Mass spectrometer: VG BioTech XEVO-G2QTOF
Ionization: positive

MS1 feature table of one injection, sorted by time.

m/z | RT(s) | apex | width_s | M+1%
156.962 | 4 | 1.7e2 | 3 | -
131.930 | 4 | 1.1e2 | 2 | -
136.950 | 5 | 1.2e2 | 2 | -
139.960 | 5 | 1.5e2 | 1 | -
145.934 | 5 | 1.4e2 | 2 | -
145.928 | 6 | 2.2e2 | 5 | -
147.927 | 6 | 1.3e2 | 2 | -
199.988 | 7 | 1.4e2 | 2 | -
182.965 | 7 | 1.1e2 | 5 | -
142.960 | 7 | 2.3e2 | 6 | -
154.965 | 8 | 1.3e2 | 3 | -
297.077 | 8 | 1.1e2 | 2 | -
171.991 | 10 | 1.8e2 | 6 | -
186.981 | 12 | 1.3e2 | 5 | -
158.000 | 12 | 1.3e2 | 4 | -
143.956 | 13 | 2.4e2 | 2 | -
139.967 | 14 | 1.5e2 | 3 | -
184.986 | 14 | 1.9e2 | 8 | -
169.975 | 14 | 1.3e2 | 7 | -
187.959 | 15 | 1.3e2 | 2 | -
96.963 | 15 | 1.2e2 | 1 | -
149.930 | 16 | 1.4e2 | 3 | -
161.971 | 16 | 1.4e2 | 6 | -
258.882 | 16 | 1.1e2 | 5 | -
117.935 | 17 | 2.4e2 | 7 | -
107.948 | 17 | 1.3e2 | 3 | -
143.959 | 17 | 3.2e2 | 6 | -
142.964 | 18 | 1.9e2 | 2 | -
128.973 | 18 | 1.6e2 | 2 | -
184.988 | 18 | 3.2e2 | 3 | -
199.990 | 18 | 1.3e2 | 5 | -
117.938 | 18 | 1.9e2 | 3 | -
114.967 | 18 | 1.2e2 | 2 | -
158.005 | 18 | 1.1e2 | 4 | -
139.963 | 19 | 2.2e2 | 4 | -
145.931 | 21 | 2.3e2 | 5 | -
187.953 | 21 | 1.2e2 | 1 | -
135.950 | 22 | 1.6e2 | 4 | -
159.959 | 23 | 1.6e2 | 4 | -
143.957 | 23 | 2.7e2 | 2 | -
97.968 | 23 | 2.2e2 | 11 | -
142.961 | 24 | 2.2e2 | 2 | -
110.019 | 24 | 1.2e2 | 2 | -
139.964 | 24 | 1.9e2 | 2 | -
117.938 | 24 | 1.7e2 | 2 | -
149.930 | 25 | 2.1e2 | 1 | -
96.961 | 25 | 1.8e2 | 2 | -
199.988 | 26 | 1.3e2 | 7 | -
182.959 | 28 | 1.8e2 | 1 | -
146.935 | 28 | 1.2e2 | 8 | -
184.959 | 28 | 1.2e2 | 4 | -
159.964 | 28 | 3.2e2 | 3 | 17
142.958 | 28 | 2.1e2 | 6 | -
107.950 | 30 | 2.3e2 | 4 | -
156.964 | 30 | 2.2e2 | 6 | -
169.979 | 31 | 1.4e2 | 3 | -
258.886 | 31 | 1.4e2 | 4 | -
186.983 | 31 | 1.1e2 | 3 | -
161.969 | 31 | 1.4e2 | 6 | -
142.964 | 31 | 1.4e2 | 6 | -
159.969 | 32 | 2.6e2 | 1 | -
97.971 | 32 | 2.6e2 | 2 | -
184.984 | 32 | 2.5e2 | 1 | -
145.928 | 32 | 2.1e2 | 2 | -
97.967 | 32 | 1.6e2 | 2 | -
158.003 | 32 | 1.3e2 | 9 | -
97.970 | 33 | 2.2e2 | 1 | -
182.956 | 33 | 1.1e2 | 1 | -
142.962 | 34 | 2.0e2 | 2 | -
171.993 | 34 | 3.1e2 | 3 | -
118.942 | 35 | 3.5e2 | 8 | -
143.959 | 35 | 2.3e2 | 2 | -
145.927 | 35 | 2.2e2 | 1 | -
139.965 | 35 | 1.5e2 | 4 | -
97.966 | 35 | 1.5e2 | 1 | -
161.969 | 35 | 1.1e2 | 7 | -
96.961 | 36 | 2.3e2 | 1 | -
131.968 | 36 | 1.2e2 | 2 | -
171.998 | 37 | 1.5e2 | 4 | -
143.962 | 39 | 2.3e2 | 3 | -
97.966 | 39 | 2.0e2 | 6 | -
159.971 | 39 | 2.0e2 | 3 | -
117.931 | 39 | 1.5e2 | 5 | -
154.966 | 40 | 1.7e2 | 5 | -
96.961 | 40 | 1.6e2 | 3 | -
153.126 | 40 | 1.3e2 | 4 | -
147.933 | 40 | 1.3e2 | 3 | -
171.992 | 40 | 1.1e2 | 2 | -
163.940 | 40 | 3.3e2 | 4 | -
143.957 | 40 | 2.8e2 | 5 | -
145.930 | 40 | 2.7e2 | 5 | -
107.950 | 40 | 2.6e2 | 4 | -
169.980 | 40 | 1.3e2 | 3 | -
146.938 | 40 | 1.2e2 | 7 | -
182.985 | 41 | 3.4e2 | 6 | 15
139.966 | 41 | 1.5e2 | 3 | -
159.966 | 41 | 3.2e2 | 7 | -
145.954 | 41 | 1.2e2 | 2 | -
117.935 | 41 | 2.2e2 | 2 | -
139.963 | 41 | 1.7e2 | 6 | -
231.917 | 43 | 2.9e2 | 3 | -
100.024 | 43 | 1.9e2 | 5 | -
232.921 | 43 | 1.5e2 | 4 | -
123.040 | 44 | 2.0e2 | 4 | -
106.003 | 45 | 3.2e2 | 3 | -
83.537 | 45 | 2.8e2 | 3 | -
74.031 | 45 | 2.2e2 | 3 | -
74.531 | 45 | 1.3e2 | 4 | -
386.883 | 45 | 1.3e2 | 3 | -
87.044 | 52 | 1.3e2 | 11 | -
175.062 | 53 | 1.3e2 | 8 | -
414.043 | 56 | 3.4e2 | 7 | -
429.935 | 56 | 2.0e2 | 9 | -
494.007 | 57 | 3.3e2 | 6 | -
335.077 | 57 | 1.3e2 | 9 | -
262.044 | 57 | 1.2e2 | 6 | -
656.064 | 57 | 1.2e2 | 4 | -
664.114 | 58 | 3.5e2 | 4 | -
289.098 | 58 | 3.1e2 | 7 | -
171.029 | 58 | 2.7e2 | 8 | -
150.079 | 58 | 2.6e2 | 7 | -
207.051 | 58 | 2.0e2 | 7 | -
243.032 | 58 | 1.5e2 | 7 | -
136.061 | 58 | 1.4e2 | 5 | -
144.103 | 59 | 2.4e2 | 9 | -
486.029 | 59 | 1.5e2 | 8 | -
133.047 | 59 | 1.3e2 | 9 | -
264.017 | 60 | 2.7e2 | 7 | -
463.052 | 60 | 1.9e2 | 5 | -
161.046 | 60 | 1.6e2 | 11 | -
203.056 | 60 | 1.4e2 | 7 | -
230.998 | 63 | 1.8e2 | 6 | -
144.982 | 63 | 1.6e2 | 8 | -
150.977 | 63 | 1.3e2 | 6 | -
322.973 | 63 | 2.8e2 | 5 | -
175.018 | 63 | 1.4e2 | 11 | -
287.914 | 63 | 1.2e2 | 6 | -
162.025 | 64 | 1.9e2 | 3 | -
140.994 | 64 | 1.6e2 | 8 | -
172.058 | 64 | 1.3e2 | 6 | -
152.058 | 64 | 1.3e2 | 2 | -
185.945 | 64 | 1.2e2 | 5 | -
320.979 | 64 | 1.2e2 | 6 | -
278.977 | 64 | 3.1e2 | 3 | -
177.956 | 64 | 2.3e2 | 8 | -
333.959 | 64 | 2.2e2 | 3 | -
145.053 | 64 | 1.6e2 | 3 | -
349.988 | 64 | 1.5e2 | 5 | -
248.970 | 64 | 1.5e2 | 4 | -
241.925 | 64 | 1.3e2 | 3 | -
133.049 | 64 | 1.2e2 | 6 | -
285.912 | 65 | 3.0e2 | 5 | -
159.942 | 65 | 2.7e2 | 5 | -
393.988 | 65 | 2.6e2 | 3 | -
142.119 | 65 | 2.0e2 | 3 | -
247.960 | 65 | 1.2e2 | 7 | -
231.966 | 65 | 3.6e2 | 6 | -
162.021 | 65 | 1.8e2 | 6 | -
159.946 | 65 | 2.4e2 | 8 | -
206.960 | 65 | 2.2e2 | 3 | -
591.941 | 65 | 1.2e2 | 4 | -
259.963 | 66 | 2.1e2 | 4 | -
619.977 | 66 | 1.8e2 | 7 | -
291.020 | 66 | 1.6e2 | 7 | -
394.991 | 66 | 1.3e2 | 3 | -
256.079 | 66 | 1.2e2 | 3 | -
358.946 | 66 | 1.2e2 | 3 | -
230.952 | 67 | 1.1e2 | 3 | -
284.134 | 67 | 2.6e2 | 2 | -
367.996 | 67 | 2.0e2 | 2 | -
233.058 | 67 | 2.4e2 | 2 | -
396.038 | 67 | 1.4e2 | 4 | -
380.981 | 67 | 1.3e2 | 3 | -
379.968 | 68 | 3.3e2 | 3 | -
171.027 | 68 | 1.9e2 | 6 | -
138.055 | 68 | 1.8e2 | 2 | -
130.962 | 68 | 2.0e2 | 3 | -
380.973 | 68 | 2.0e2 | 6 | -
393.993 | 68 | 1.7e2 | 3 | -
172.979 | 68 | 1.4e2 | 2 | -
305.966 | 68 | 1.6e2 | 5 | -
203.051 | 68 | 1.4e2 | 5 | -
363.973 | 69 | 2.1e2 | 3 | -
113.022 | 69 | 2.0e2 | 4 | -
233.061 | 69 | 1.5e2 | 3 | -
95.012 | 69 | 2.8e2 | 2 | -
259.957 | 69 | 1.7e2 | 8 | -
182.985 | 69 | 1.7e2 | 6 | -
189.037 | 69 | 3.6e2 | 15 | -
263.021 | 69 | 3.0e2 | 8 | -
159.945 | 69 | 2.2e2 | 1 | -
187.941 | 70 | 1.6e2 | 6 | -
168.991 | 70 | 1.4e2 | 9 | -
245.949 | 70 | 1.4e2 | 5 | -
72.081 | 72 | 3.3e2 | 5 | -
343.909 | 72 | 3.2e2 | 5 | -
150.056 | 72 | 1.9e2 | 4 | -
391.985 | 72 | 1.8e2 | 5 | -
333.951 | 72 | 1.4e2 | 5 | -
85.027 | 72 | 1.3e2 | 5 | -
452.997 | 72 | 1.3e2 | 7 | -
299.935 | 72 | 1.1e2 | 3 | -
184.982 | 72 | 1.1e2 | 4 | -
174.075 | 72 | 2.5e2 | 6 | -
124.038 | 72 | 2.5e2 | 6 | -
111.002 | 72 | 1.9e2 | 5 | -
96.961 | 73 | 1.3e2 | 7 | -
134.044 | 73 | 2.0e2 | 3 | -
136.059 | 73 | 1.5e2 | 3 | -
186.998 | 73 | 1.3e2 | 5 | -
124.041 | 74 | 2.8e2 | 6 | -
451.987 | 74 | 1.4e2 | 10 | -
343.921 | 75 | 2.5e2 | 4 | -
173.959 | 75 | 2.4e2 | 4 | -
219.096 | 75 | 1.3e2 | 2 | -
160.061 | 76 | 2.4e2 | 6 | -
130.017 | 76 | 1.6e2 | 8 | -
130.964 | 77 | 3.1e2 | 9 | -
277.028 | 77 | 2.7e2 | 6 | -
284.136 | 77 | 2.5e2 | 8 | -
299.931 | 77 | 1.3e2 | 6 | -
160.096 | 77 | 2.6e2 | 6 | -
212.009 | 77 | 1.9e2 | 4 | -
135.945 | 77 | 1.2e2 | 10 | -
128.953 | 78 | 2.6e2 | 7 | -
348.071 | 78 | 2.2e2 | 5 | -
391.959 | 78 | 2.1e2 | 4 | -
166.086 | 78 | 1.6e2 | 5 | -
307.089 | 78 | 1.5e2 | 7 | -
264.970 | 78 | 1.3e2 | 14 | -
104.051 | 78 | 1.3e2 | 7 | -
184.987 | 78 | 1.1e2 | 9 | -
245.060 | 81 | 1.6e2 | 7 | -
172.978 | 81 | 1.4e2 | 5 | -
144.013 | 81 | 1.2e2 | 8 | -
180.048 | 82 | 2.2e2 | 8 | -
336.945 | 82 | 1.7e2 | 13 | -
340.083 | 82 | 2.9e2 | 7 | -
553.029 | 82 | 1.4e2 | 11 | -
291.061 | 83 | 2.0e2 | 4 | -
251.069 | 84 | 3.3e2 | 4 | -
181.043 | 84 | 2.0e2 | 9 | -
190.108 | 85 | 1.8e2 | 4 | -
187.939 | 85 | 1.1e2 | 5 | -
166.088 | 86 | 1.8e2 | 5 | -
347.981 | 86 | 1.7e2 | 7 | -
245.949 | 86 | 1.5e2 | 8 | -
198.147 | 86 | 1.4e2 | 10 | -
68.997 | 88 | 2.6e2 | 10 | -
682.909 | 88 | 2.2e2 | 5 | -
264.958 | 88 | 1.3e2 | 12 | -
391.988 | 89 | 3.4e2 | 7 | -
187.985 | 89 | 1.9e2 | 8 | -
87.008 | 89 | 1.5e2 | 11 | -
435.971 | 89 | 1.5e2 | 8 | -
435.988 | 89 | 1.5e2 | 6 | -
391.972 | 89 | 1.3e2 | 8 | -
246.954 | 89 | 1.2e2 | 8 | -
287.988 | 89 | 1.2e2 | 6 | -
215.017 | 90 | 3.1e2 | 11 | -
407.033 | 91 | 2.6e2 | 10 | -
193.036 | 91 | 2.0e2 | 8 | -
187.002 | 91 | 1.7e2 | 13 | -
143.951 | 91 | 1.6e2 | 6 | -
131.055 | 91 | 1.3e2 | 8 | -
394.975 | 91 | 1.1e2 | 8 | -
184.978 | 92 | 1.2e2 | 4 | -
187.941 | 92 | 1.2e2 | 4 | -
153.128 | 92 | 1.2e2 | 5 | -
428.023 | 92 | 1.1e2 | 5 | -
115.037 | 92 | 1.4e2 | 12 | -
223.063 | 93 | 1.3e2 | 10 | -
428.039 | 93 | 1.2e2 | 8 | -
135.940 | 93 | 1.2e2 | 3 | -
172.058 | 93 | 2.4e2 | 3 | -
182.985 | 93 | 1.4e2 | 5 | -
120.064 | 94 | 1.6e2 | 6 | -
287.979 | 94 | 2.4e2 | 19 | -
164.074 | 94 | 1.9e2 | 7 | -
184.989 | 94 | 1.4e2 | 3 | -
165.055 | 96 | 2.9e2 | 4 | -
263.965 | 96 | 2.2e2 | 4 | -
147.928 | 96 | 1.3e2 | 5 | -
187.938 | 96 | 1.2e2 | 5 | -
172.095 | 96 | 1.4e2 | 3 | -
172.061 | 97 | 2.9e2 | 1 | -
123.056 | 97 | 1.4e2 | 9 | -
381.083 | 97 | 1.2e2 | 4 | -
182.077 | 97 | 2.8e2 | 7 | -
281.053 | 97 | 1.3e2 | 2 | -
287.973 | 97 | 1.8e2 | 2 | -
114.053 | 97 | 1.3e2 | 4 | -
143.958 | 98 | 2.7e2 | 3 | -
98.982 | 98 | 2.1e2 | 1 | -
287.982 | 98 | 1.8e2 | 3 | -
102.055 | 98 | 1.6e2 | 2 | -
186.953 | 98 | 1.2e2 | 4 | -
287.959 | 98 | 1.2e2 | 2 | -
139.961 | 98 | 1.1e2 | 2 | -
205.948 | 98 | 1.1e2 | 2 | -
172.060 | 98 | 2.8e2 | 2 | -
157.008 | 98 | 2.7e2 | 3 | -
241.154 | 99 | 1.2e2 | 1 | -
291.947 | 99 | 2.0e2 | 6 | -
135.945 | 99 | 1.8e2 | 1 | -
437.965 | 99 | 1.6e2 | 2 | -
184.981 | 99 | 1.5e2 | 2 | -
186.114 | 99 | 1.4e2 | 1 | -
143.953 | 99 | 2.8e2 | 2 | -
182.986 | 99 | 1.4e2 | 2 | -
182.075 | 99 | 2.6e2 | 2 | -
113.963 | 100 | 3.0e2 | 1 | -
156.962 | 100 | 1.8e2 | 1 | -
135.942 | 100 | 1.8e2 | 1 | -
111.007 | 100 | 3.1e2 | 3 | -
172.063 | 100 | 1.7e2 | 2 | -
335.939 | 100 | 3.4e2 | 4 | -
96.961 | 100 | 1.8e2 | 4 | -
189.037 | 100 | 1.7e2 | 2 | -
201.956 | 101 | 3.5e2 | 2 | -
291.954 | 101 | 2.0e2 | 3 | -
175.025 | 101 | 1.4e2 | 1 | -
428.038 | 101 | 1.2e2 | 2 | -
97.969 | 101 | 1.2e2 | 1 | -
263.957 | 101 | 2.6e2 | 2 | -
143.033 | 102 | 1.4e2 | 2 | -
114.968 | 102 | 1.2e2 | 1 | -
136.071 | 102 | 1.4e2 | 2 | -
140.996 | 102 | 1.3e2 | 4 | -
159.966 | 102 | 2.1e2 | 2 | -
182.985 | 102 | 2.0e2 | 2 | -
122.067 | 102 | 1.2e2 | 3 | -
319.980 | 103 | 1.7e2 | 2 | -
277.035 | 103 | 1.3e2 | 2 | -
160.099 | 103 | 1.2e2 | 2 | -
135.946 | 103 | 2.0e2 | 1 | -
184.990 | 103 | 1.5e2 | 2 | -
169.974 | 104 | 1.8e2 | 1 | -
102.055 | 104 | 1.2e2 | 1 | -
332.139 | 104 | 2.5e2 | 1 | -
143.955 | 104 | 2.2e2 | 2 | -
127.037 | 104 | 1.5e2 | 4 | -
114.973 | 104 | 1.5e2 | 2 | -
139.962 | 104 | 1.4e2 | 4 | -
189.040 | 104 | 1.2e2 | 2 | -
287.985 | 104 | 1.2e2 | 2 | -
201.953 | 104 | 2.8e2 | 3 | -
251.641 | 104 | 2.3e2 | 5 | -
96.961 | 104 | 2.0e2 | 3 | -
277.065 | 104 | 1.7e2 | 3 | -
140.992 | 104 | 1.3e2 | 4 | -
142.959 | 104 | 1.2e2 | 1 | -
217.950 | 105 | 2.2e2 | 4 | -
213.979 | 105 | 2.0e2 | 5 | -
319.988 | 105 | 1.7e2 | 3 | -
153.126 | 105 | 1.9e2 | 5 | -
242.070 | 105 | 1.3e2 | 6 | -
230.990 | 105 | 1.2e2 | 5 | -
166.089 | 105 | 1.2e2 | 3 | -
189.955 | 107 | 2.8e2 | 4 | -
147.046 | 107 | 1.3e2 | 3 | -
484.113 | 107 | 1.2e2 | 5 | -
407.996 | 107 | 1.1e2 | 3 | -
241.150 | 107 | 3.1e2 | 5 | -
201.960 | 107 | 1.3e2 | 4 | -
123.046 | 107 | 1.2e2 | 5 | -
241.158 | 108 | 2.9e2 | 5 | -
170.045 | 108 | 1.6e2 | 4 | -
169.976 | 108 | 1.5e2 | 4 | -
179.048 | 108 | 1.2e2 | 5 | -
142.121 | 108 | 1.4e2 | 3 | -
307.573 | 108 | 1.2e2 | 4 | -
245.023 | 109 | 1.7e2 | 4 | -
127.038 | 109 | 1.3e2 | 3 | -
111.019 | 109 | 1.2e2 | 5 | -
202.954 | 110 | 3.3e2 | 3 | -
291.954 | 110 | 1.2e2 | 7 | -
130.046 | 110 | 2.0e2 | 3 | -
318.120 | 110 | 1.2e2 | 4 | -
111.022 | 111 | 1.8e2 | 2 | -
156.967 | 111 | 1.3e2 | 7 | -
245.028 | 112 | 1.8e2 | 5 | -
176.042 | 113 | 1.4e2 | 6 | -
139.000 | 114 | 2.5e2 | 7 | -
200.164 | 116 | 3.1e2 | 4 | -
284.102 | 116 | 2.4e2 | 3 | -
166.083 | 116 | 2.2e2 | 5 | -
307.089 | 116 | 2.1e2 | 3 | -
202.174 | 116 | 1.9e2 | 3 | -
147.030 | 116 | 1.4e2 | 3 | -
157.014 | 116 | 1.9e2 | 1 | -
111.019 | 116 | 2.0e2 | 5 | -
284.097 | 116 | 1.8e2 | 5 | -
130.049 | 116 | 1.7e2 | 3 | -
259.077 | 116 | 1.1e2 | 3 | -
169.975 | 116 | 2.5e2 | 6 | -
182.988 | 116 | 2.2e2 | 2 | -
202.182 | 116 | 1.8e2 | 2 | -
186.076 | 116 | 2.5e2 | 5 | -
201.956 | 116 | 1.2e2 | 1 | -
